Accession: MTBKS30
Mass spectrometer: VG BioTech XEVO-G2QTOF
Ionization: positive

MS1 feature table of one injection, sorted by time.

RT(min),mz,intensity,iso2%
10.90,553.436,1.7e2,-
10.90,636.426,1.5e2,-
10.90,483.404,1.2e2,-
10.91,265.250,3.7e2,-
10.91,526.441,3.4e2,-
10.91,223.991,3.0e2,-
10.91,255.239,2.8e2,-
10.91,411.213,2.6e2,-
10.91,123.117,2.6e2,-
10.91,373.257,2.5e2,-
10.91,510.438,2.0e2,-
10.91,151.148,1.8e2,-
10.91,97.101,1.8e2,-
10.91,509.182,1.5e2,-
10.91,658.518,1.4e2,-
10.91,163.035,1.3e2,-
10.91,1007.539,1.3e2,-
10.91,251.141,1.2e2,-
10.91,175.150,1.2e2,-
10.94,297.241,5.1e2,-
10.94,634.418,5.1e2,-
10.94,352.318,4.9e2,-
10.94,503.339,4.9e2,-
10.94,570.458,4.7e2,-
10.94,249.257,4.5e2,-
10.94,333.297,3.5e2,-
10.94,299.197,3.4e2,-
10.94,391.286,3.1e2,-
10.94,597.389,3.0e2,-
10.94,614.482,2.9e2,-
10.94,343.221,2.9e2,-
10.94,399.256,2.8e2,-
10.94,235.207,2.7e2,-
10.94,233.152,2.7e2,-
10.94,631.405,2.6e2,-
10.94,658.502,2.5e2,-
10.94,316.195,2.2e2,-
10.94,209.152,1.9e2,-
10.94,125.061,1.9e2,-
10.94,716.313,1.3e2,-
